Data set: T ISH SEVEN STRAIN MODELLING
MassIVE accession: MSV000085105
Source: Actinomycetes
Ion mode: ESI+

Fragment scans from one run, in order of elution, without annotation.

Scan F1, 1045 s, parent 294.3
strong (>30%): 196.6 202.0 221.3 294.3
medium (5-30%): 73.6 83.0 87.4 196.5 196.7 201.9
weak (<5%): 106.5 121.3 129.7 207.0 237.6 287.4

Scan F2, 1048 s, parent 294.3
strong (>30%): 196.6 202.0 221.3 294.3
medium (5-30%): 73.6 83.0 87.4 196.5 196.7 202.1
weak (<5%): 86.1 87.6 116.9 183.3 235.8

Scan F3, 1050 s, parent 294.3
strong (>30%): 196.6 202.0 221.3 294.3
medium (5-30%): 73.6 83.0 87.4 196.5 196.7
weak (<5%): 84.1 87.4 135.7 167.1 183.4 245.0 272.8

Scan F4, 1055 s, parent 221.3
strong (>30%): 196.6 202.0 221.3
medium (5-30%): 73.6 73.6 83.0 87.4 196.5 196.6 196.7 196.7 201.9 202.1
weak (<5%): 73.6 85.2 87.4 89.9 183.5 196.5 216.1 221.3 221.4

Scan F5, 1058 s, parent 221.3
strong (>30%): 196.6 202.0 221.3
medium (5-30%): 73.6 83.0 87.4 196.5 196.6 196.7 196.7 201.9 202.1
weak (<5%): 61.6 64.9 73.6 87.4 87.4 89.9 109.3 126.9 202.3 204.1

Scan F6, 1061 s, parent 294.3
strong (>30%): 196.6 202.0 221.3 294.3
medium (5-30%): 73.6 73.6 83.0 87.4 196.5 196.6 196.7 196.7 201.9 202.1 294.3 294.4
weak (<5%): 87.4 87.4 183.5 196.5 196.6 294.2

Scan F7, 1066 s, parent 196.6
strong (>30%): 55.3 73.6 196.6 196.6
medium (5-30%): 62.9 66.4 68.8 73.6 73.6 78.5 78.7 83.0 87.4 87.4 106.9 179.0 196.5 196.7 196.7 196.7

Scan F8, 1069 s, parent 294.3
strong (>30%): 196.6 202.0 221.3 294.3
medium (5-30%): 73.6 83.0 87.4 196.5 196.7 201.9
weak (<5%): 96.1 148.1 183.5 198.0 210.9 228.8 266.6

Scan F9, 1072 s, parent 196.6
strong (>30%): 55.3 73.6 196.6
medium (5-30%): 56.5 60.1 68.0 80.0 83.0 86.0 87.4 87.4 107.9 108.2 183.4 196.5 196.7

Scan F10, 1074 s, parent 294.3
strong (>30%): 196.6 202.0 221.3 294.3
medium (5-30%): 83.0 87.4 196.5 196.6 196.7 196.7 201.9 202.1 294.4
weak (<5%): 87.4 89.6 183.5 193.8 196.5 198.5 205.6 246.8 259.2

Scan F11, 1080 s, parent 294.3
strong (>30%): 196.6 202.0 221.3 294.3
medium (5-30%): 83.0 87.4 196.5 196.6 196.7 196.7 201.9 202.1
weak (<5%): 87.4 87.4 106.2 138.3 155.5 162.0 183.5 196.6 196.7 294.3

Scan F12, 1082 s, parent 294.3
strong (>30%): 196.6 202.0 221.3 294.3
medium (5-30%): 73.6 83.0 87.4 196.5 196.7 202.1
weak (<5%): 101.2 121.4 124.0 155.0 183.6 199.3

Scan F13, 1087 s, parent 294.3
strong (>30%): 196.6 202.0 221.3 294.3
medium (5-30%): 73.6 83.0 87.4 196.5 196.6 196.7 196.7 201.9 202.1
weak (<5%): 124.1 152.5 183.3 183.4 183.5 202.0 221.3 221.3 221.4

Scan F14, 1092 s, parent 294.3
strong (>30%): 196.6 202.0 221.3 294.3
medium (5-30%): 73.6 83.0 87.4 196.5 196.6 196.6 196.7 201.9 202.1
weak (<5%): 121.7 140.5 151.7 196.7 196.7 202.2 213.1 228.2 294.3

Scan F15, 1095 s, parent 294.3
strong (>30%): 196.6 202.0 221.3 294.3
medium (5-30%): 73.6 83.0 87.4 196.5 196.7
weak (<5%): 89.9 92.7 99.1 156.3 182.7 201.8 223.9 281.6

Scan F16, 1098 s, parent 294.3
strong (>30%): 196.6 202.0 221.3 294.3
medium (5-30%): 73.6 83.0 87.4 196.5 196.7
weak (<5%): 87.4 91.9 147.7 170.8 183.1 183.5 225.2

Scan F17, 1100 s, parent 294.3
strong (>30%): 196.6 202.0 221.3 294.3
medium (5-30%): 73.6 83.0 87.4 196.5 196.7
weak (<5%): 70.1 97.0 182.8 183.5

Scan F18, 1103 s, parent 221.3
strong (>30%): 196.6 202.0 221.3
medium (5-30%): 73.6 83.0 87.4 196.5 196.7
weak (<5%): 55.0 69.9 91.7 95.0 104.1 114.0 183.1 183.6

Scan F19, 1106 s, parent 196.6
strong (>30%): 55.3 73.6 196.5 196.6 196.7
medium (5-30%): 51.0 54.0 55.3 59.9 73.6 73.6 83.0 87.4 87.4 91.7 126.1 169.1 183.5 196.5 196.6 196.7 196.8

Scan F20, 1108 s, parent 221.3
strong (>30%): 202.0 221.3
medium (5-30%): 73.6 83.0 87.4 196.5 196.6 196.6 196.7 196.7 201.9 202.1
weak (<5%): 81.5 87.4 87.4 89.9 96.2 183.5 196.5 196.7 196.8 221.4

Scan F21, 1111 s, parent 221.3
strong (>30%): 196.6 202.0 221.3
medium (5-30%): 73.6 73.6 83.0 87.4 196.5 196.6 196.7 196.7 201.9 202.1
weak (<5%): 53.2 56.0 73.6 87.4 89.9 105.4 196.6 221.3 221.4

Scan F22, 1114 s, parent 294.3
strong (>30%): 196.6 202.0 221.3 294.3
medium (5-30%): 73.6 83.0 87.4 196.5 196.7
weak (<5%): 89.9 131.1 132.4 138.0 217.8

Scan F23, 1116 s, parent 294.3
strong (>30%): 202.0 221.3 294.3
medium (5-30%): 73.6 83.0 87.4 196.5 196.6 196.7 196.7
weak (<5%): 146.8 183.5

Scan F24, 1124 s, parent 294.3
strong (>30%): 196.6 202.0 221.3 294.3
medium (5-30%): 73.6 87.4 196.5 196.6 196.7 201.9 202.1 294.4
weak (<5%): 83.0 83.7 87.4 89.8 109.8 142.9 182.9 183.5 196.5 196.6

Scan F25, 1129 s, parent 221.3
strong (>30%): 196.6 202.0 221.3
medium (5-30%): 73.6 83.0 87.4 196.5 196.7 202.1
weak (<5%): 89.9 104.9 133.8 147.9 149.0 175.1 183.5 221.3

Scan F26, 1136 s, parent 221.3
strong (>30%): 196.6 202.0 221.3
medium (5-30%): 73.6 83.0 87.4 196.7
weak (<5%): 70.1 159.1 183.5

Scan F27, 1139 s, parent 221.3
strong (>30%): 196.6 202.0 221.3
medium (5-30%): 73.6 83.0 87.4 196.5 196.7
weak (<5%): 62.8 78.0 91.5 146.1 172.5 179.0 183.5

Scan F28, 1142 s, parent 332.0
strong (>30%): 196.6 202.0 221.3 294.3
medium (5-30%): 83.0 87.4 196.5 196.7 332.0
weak (<5%): 80.0 117.1 130.6 140.5 236.6 249.9 260.0

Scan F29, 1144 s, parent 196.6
strong (>30%): 55.3 73.6 196.5 196.6 196.7
medium (5-30%): 83.0 87.4 89.6 95.9 99.9

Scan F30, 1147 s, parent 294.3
strong (>30%): 196.6 202.0 221.3 294.3
medium (5-30%): 73.6 83.0 87.4 196.5 196.6 196.6 196.7 196.7 201.9 202.1
weak (<5%): 87.4 89.7 196.5 196.7 196.7 201.8 202.2 223.3

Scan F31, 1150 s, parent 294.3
strong (>30%): 196.6 202.0 221.3 294.3
medium (5-30%): 73.6 83.0 87.4 196.5 196.7 202.1
weak (<5%): 74.9 87.4 90.9 93.0 124.1 164.5 183.5 196.5 222.8 247.2

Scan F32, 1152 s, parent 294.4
strong (>30%): 196.6 202.0 221.3 294.4
medium (5-30%): 73.6 83.0 87.4 196.5 196.6 196.7 196.7 201.9 202.1
weak (<5%): 87.4 99.7 138.0 182.8 183.5 189.7 196.5 196.7 294.4

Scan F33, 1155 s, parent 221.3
strong (>30%): 196.6 202.0 221.3
medium (5-30%): 73.6 83.0 87.4 196.5 196.7
weak (<5%): 52.1 59.9 71.2 77.5 221.6

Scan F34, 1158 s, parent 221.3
strong (>30%): 196.6 202.0 221.3
medium (5-30%): 73.6 87.4 196.7
weak (<5%): 51.1 52.0 63.0 83.0 91.0 123.1 151.2 160.1 183.1

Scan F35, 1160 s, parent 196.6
strong (>30%): 55.3 73.6 196.5 196.6 196.7
medium (5-30%): 55.0 83.0 87.4 89.9 96.7 147.7 151.9 166.8

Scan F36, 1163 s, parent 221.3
strong (>30%): 196.6 202.0 221.3
medium (5-30%): 73.6 83.0 87.4 196.5 196.6 196.7 201.9 202.1
weak (<5%): 53.6 57.0 78.2 87.4 104.6 183.5 186.7 196.6 196.7 202.8 217.2

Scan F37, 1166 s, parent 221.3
strong (>30%): 196.6 202.0 221.3
medium (5-30%): 73.6 73.6 83.0 87.4 196.5 196.6 196.7 196.7 201.9 202.1
weak (<5%): 53.1 87.4 138.0 183.5 191.6 196.5 196.5 196.7 221.4

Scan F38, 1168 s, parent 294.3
strong (>30%): 196.6 202.0 221.3 294.4
medium (5-30%): 83.0 87.4 196.5 196.6 196.6 196.7 201.9 202.1
weak (<5%): 74.1 87.4 147.7 175.8 196.7 249.0 249.6 254.4 281.3 294.3

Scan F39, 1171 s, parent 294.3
strong (>30%): 196.6 202.0 221.3 294.3
medium (5-30%): 73.6 83.0 87.4 196.5 196.6 196.7 201.9 202.1
weak (<5%): 87.4 102.6 146.8 159.9 183.5 196.5 196.6 196.7 201.7 221.4

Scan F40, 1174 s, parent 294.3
strong (>30%): 196.6 202.0 221.3 294.3
medium (5-30%): 73.6 87.4 196.5 196.7
weak (<5%): 73.9 83.0 164.0 183.5 244.2

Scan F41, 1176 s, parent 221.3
strong (>30%): 196.6 202.0 221.3
medium (5-30%): 73.6 73.6 83.0 87.4 196.5 196.6 196.7 196.7 201.9 202.1
weak (<5%): 53.1 73.6 87.4 87.4 106.1 140.4 183.5 221.3 221.4

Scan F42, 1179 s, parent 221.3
strong (>30%): 196.6 202.0 221.3
medium (5-30%): 73.6 83.0 87.4 196.5 196.6 196.7 196.7 201.9 202.1
weak (<5%): 53.0 73.6 73.6 73.6 87.4 140.5 196.5 196.7 208.3 221.3

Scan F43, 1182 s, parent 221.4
strong (>30%): 196.6 202.0 221.4
medium (5-30%): 73.6 83.0 87.4 196.5 196.7
weak (<5%): 53.0 57.9 91.9 102.1 138.0 141.1 147.7 181.0 196.5 196.8

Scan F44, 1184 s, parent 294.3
strong (>30%): 196.6 202.0 221.4 294.3
medium (5-30%): 73.6 83.0 87.4 196.5 196.7
weak (<5%): 86.6 97.0 111.1 134.2 246.9

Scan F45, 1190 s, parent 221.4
strong (>30%): 196.6 202.0 221.3
medium (5-30%): 73.6 83.0 87.4 196.5 196.7 202.1
weak (<5%): 77.3 94.0 94.6 125.0 186.0 204.8 214.0 219.8

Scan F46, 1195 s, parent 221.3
strong (>30%): 196.6 202.0 221.3
medium (5-30%): 73.6 83.0 87.4 196.5 196.6 196.7 196.7 201.9 202.1
weak (<5%): 73.6 87.4 87.4 106.0 145.0 152.5 183.4 196.6 221.3 221.4

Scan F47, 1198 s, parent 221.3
strong (>30%): 196.6 202.0 221.3
medium (5-30%): 73.6 83.0 87.4 196.5 196.7
weak (<5%): 85.1 89.9 156.1 175.1 183.3

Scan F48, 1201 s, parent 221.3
strong (>30%): 196.6 202.0 221.3
medium (5-30%): 73.6 83.0 87.4 196.5 196.6 196.7 196.7 201.9 202.1
weak (<5%): 73.6 87.4 87.4 132.3 138.0 140.5 146.2 183.5 196.5 196.7

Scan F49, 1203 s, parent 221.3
strong (>30%): 196.6 202.0 221.3
medium (5-30%): 73.6 83.0 87.4 196.5 196.6 196.7 196.7 201.9 202.1
weak (<5%): 73.6 80.0 87.4 87.4 125.9 176.7 196.5 201.6 221.3 221.4

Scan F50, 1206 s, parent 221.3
strong (>30%): 196.6 202.0 221.3
medium (5-30%): 73.6 87.4 196.5 196.7
weak (<5%): 56.0 67.0 75.2 79.2 83.0 97.8 173.7 182.8

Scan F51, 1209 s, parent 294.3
strong (>30%): 196.6 202.0 221.3 294.3
medium (5-30%): 87.4 196.5 196.6 196.7 201.9 202.1 294.3
weak (<5%): 73.6 83.0 87.4 87.4 123.5 142.3 150.8 154.0 165.2 183.1 196.7

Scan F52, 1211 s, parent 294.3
strong (>30%): 196.6 202.0 221.3 294.3
medium (5-30%): 73.6 87.4 196.5 196.6 196.7 196.7 201.9 202.1 221.3
weak (<5%): 71.6 73.6 73.6 83.0 87.4 111.6 202.0 276.7 279.8

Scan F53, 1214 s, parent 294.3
strong (>30%): 196.6 202.0 221.3 294.3
medium (5-30%): 73.6 83.0 87.4 196.5 196.7
weak (<5%): 89.9 136.9 146.6 161.4 183.5 216.4

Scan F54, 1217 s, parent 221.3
strong (>30%): 196.6 202.0 221.3
medium (5-30%): 73.6 83.0 87.4 196.5 196.6 196.7 201.9 202.1
weak (<5%): 72.6 73.6 73.6 73.6 87.4 89.8 177.9 183.5 196.7 196.7 221.3

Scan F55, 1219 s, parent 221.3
strong (>30%): 196.6 202.0 221.3
medium (5-30%): 73.6 73.6 87.4 196.5 196.6 196.7 201.9 202.1
weak (<5%): 81.1 83.0 87.4 143.3 182.9 183.6 196.5 196.6 196.7 196.7 221.3

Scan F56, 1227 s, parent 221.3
strong (>30%): 196.6 202.0 221.3
medium (5-30%): 73.6 83.0 87.4 196.5 196.7
weak (<5%): 53.2 87.4 132.0 176.2 183.4

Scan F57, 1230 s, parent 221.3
strong (>30%): 196.6 202.0 221.3
medium (5-30%): 73.6 83.0 87.4 196.5 196.7 201.9
weak (<5%): 70.1 87.4 88.2 139.9 140.5 150.0 156.8

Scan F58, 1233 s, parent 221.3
strong (>30%): 196.6 202.0 221.3
medium (5-30%): 73.6 83.0 87.4 196.5 196.6 196.7 201.9 202.1
weak (<5%): 52.0 66.0 73.6 87.4 89.2 179.7 183.4 183.6 196.6 196.7 208.5

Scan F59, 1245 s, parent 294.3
strong (>30%): 196.6 202.0 221.3 294.3
medium (5-30%): 73.6 83.0 87.4 196.5 196.7
weak (<5%): 73.6 86.0 93.0 129.2 134.1 138.0 183.1 246.8 287.9 291.7

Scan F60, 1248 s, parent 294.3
strong (>30%): 196.6 202.0 221.3 294.3
medium (5-30%): 73.6 73.6 87.4 196.5 196.6 196.7 196.7 201.9 202.1 294.3 294.4
weak (<5%): 83.0 87.4 87.4 140.5 182.9 183.1 183.5

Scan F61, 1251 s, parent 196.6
strong (>30%): 55.3 73.6 196.6
medium (5-30%): 83.0 87.4 92.1 94.9 100.4 116.1 182.8 183.3 192.0 196.5 196.7

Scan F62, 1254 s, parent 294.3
strong (>30%): 196.6 202.0 221.3 294.3
medium (5-30%): 73.6 87.4 196.5 196.6 196.7 196.7 201.9 202.1 221.3
weak (<5%): 83.0 87.4 87.4 183.4 196.5 202.0 202.0 206.7 221.3

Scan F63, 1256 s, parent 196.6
strong (>30%): 55.3 73.6 196.5 196.6
medium (5-30%): 83.0 87.4 89.9 97.0 147.7 183.5
